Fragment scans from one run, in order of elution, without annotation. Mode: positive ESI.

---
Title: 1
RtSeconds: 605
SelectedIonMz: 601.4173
mass_to_charge: [109.1013, 121.0964, 123.1134, 147.1183, 149.1300, 161.1360, 175.1520, 189.1708, 201.1690, 217.1959, 233.0169, 233.0746, 234.0792, 235.0938, 369.3433, 599.4137, 599.4855, 601.4150]
relInt: [53, 24, 27, 39, 26, 43, 30, 22, 21, 27, 32, 999, 133, 32, 44, 24, 43, 178]

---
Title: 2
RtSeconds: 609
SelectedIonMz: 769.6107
mass_to_charge: [158.9649, 226.8614, 226.9500, 227.9502, 241.0704, 294.9385, 311.2930, 362.8816, 362.9229, 366.1365, 430.8980, 437.3064, 641.5190, 655.5190, 765.6004, 766.5839, 767.6157, 769.6113]
relInt: [209, 34, 938, 46, 45, 91, 43, 34, 174, 39, 58, 35, 40, 49, 33, 38, 49, 999]

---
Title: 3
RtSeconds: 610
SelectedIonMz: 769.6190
mass_to_charge: [158.9649, 176.0638, 216.9193, 218.9197, 226.9502, 227.9511, 265.1056, 294.9430, 336.9281, 362.9207, 399.2099, 430.8990, 553.4728, 767.4948, 767.5320, 767.5790, 767.6222, 769.6188]
relInt: [208, 37, 84, 57, 889, 56, 44, 139, 45, 151, 49, 66, 39, 37, 51, 47, 54, 999]

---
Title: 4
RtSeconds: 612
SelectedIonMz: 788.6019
mass_to_charge: [120.9885, 158.9433, 176.0480, 216.9204, 218.9202, 226.9524, 418.1982, 418.2551, 419.2597, 720.5037, 720.6128, 721.6148, 722.6262, 723.6186, 758.5898, 785.5977, 785.6717, 786.5746]
relInt: [68, 35, 30, 30, 36, 35, 56, 203, 44, 119, 999, 512, 141, 36, 28, 43, 32, 40]

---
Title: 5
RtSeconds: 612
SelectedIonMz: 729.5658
mass_to_charge: [135.0026, 158.9510, 226.9363, 226.9547, 321.2105, 401.2341, 685.3349, 685.3857, 685.4343, 686.4332, 687.4409, 725.5660, 725.5992, 726.6074, 727.4607, 727.5112, 727.6045, 729.5621]
relInt: [35, 35, 41, 43, 43, 64, 48, 85, 293, 174, 50, 115, 125, 233, 53, 85, 158, 999]

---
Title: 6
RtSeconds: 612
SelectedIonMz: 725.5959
mass_to_charge: [158.9719, 188.0590, 216.9228, 226.9434, 233.0775, 241.0812, 343.2366, 369.1913, 401.2275, 590.5596, 591.5345, 685.3215, 685.4348, 686.4296, 687.4393, 722.6206, 723.5205, 725.5937]
relInt: [63, 40, 45, 92, 42, 38, 44, 38, 56, 37, 59, 54, 480, 161, 88, 42, 55, 999]

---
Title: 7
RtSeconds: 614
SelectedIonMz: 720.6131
mass_to_charge: [106.9693, 176.0670, 195.0944, 215.1676, 216.9360, 226.9518, 227.9381, 251.1595, 312.0415, 513.4219, 514.4335, 582.4510, 655.5021, 717.5424, 717.5941, 717.6457, 718.5873, 720.6151]
relInt: [35, 44, 48, 39, 43, 43, 33, 36, 53, 69, 43, 34, 36, 118, 86, 48, 76, 999]

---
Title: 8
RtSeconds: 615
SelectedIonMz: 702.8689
mass_to_charge: [158.9634, 176.0690, 200.9461, 226.9505, 227.9575, 228.9548, 263.2556, 265.1434, 294.9447, 362.8902, 362.9282, 365.1275, 569.3965, 602.5084, 699.5851, 700.4720, 700.5900, 701.3500]
relInt: [439, 35, 32, 999, 47, 40, 40, 32, 86, 36, 36, 44, 31, 37, 43, 43, 40, 42]

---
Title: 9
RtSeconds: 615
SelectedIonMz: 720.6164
mass_to_charge: [158.9735, 175.9529, 196.9701, 216.9212, 223.1306, 226.9507, 253.1443, 312.0420, 338.2781, 349.2055, 377.2549, 421.2892, 464.3161, 513.4232, 717.5414, 718.5786, 718.6148, 720.6112]
relInt: [62, 81, 65, 84, 107, 144, 65, 92, 62, 80, 59, 60, 60, 125, 127, 80, 83, 999]

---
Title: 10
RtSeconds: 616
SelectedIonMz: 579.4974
mass_to_charge: [255.1992, 301.1562, 308.9746, 352.1520, 539.4338, 577.4615, 579.4897]
relInt: [51, 38, 40, 39, 46, 51, 999]

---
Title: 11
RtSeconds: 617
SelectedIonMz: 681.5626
mass_to_charge: [158.9641, 175.1389, 176.0769, 216.9176, 226.9565, 255.1946, 316.2146, 317.1708, 351.2189, 365.1176, 366.1463, 533.2485, 615.3962, 615.4570, 615.4974, 617.5071, 679.5890, 681.5555]
relInt: [33, 45, 34, 77, 74, 34, 35, 41, 36, 58, 55, 32, 67, 65, 46, 38, 49, 999]

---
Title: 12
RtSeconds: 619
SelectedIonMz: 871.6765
mass_to_charge: [127.1416, 158.9632, 206.8966, 226.9491, 227.9624, 270.9769, 321.2328, 374.0017, 396.8871, 599.5226, 601.4203, 757.4979, 867.6640, 868.6894, 869.6666, 871.6845]
relInt: [44, 118, 55, 287, 46, 71, 64, 46, 52, 71, 98, 43, 50, 46, 101, 999]

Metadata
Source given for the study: animalia
MS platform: maXis
Preparation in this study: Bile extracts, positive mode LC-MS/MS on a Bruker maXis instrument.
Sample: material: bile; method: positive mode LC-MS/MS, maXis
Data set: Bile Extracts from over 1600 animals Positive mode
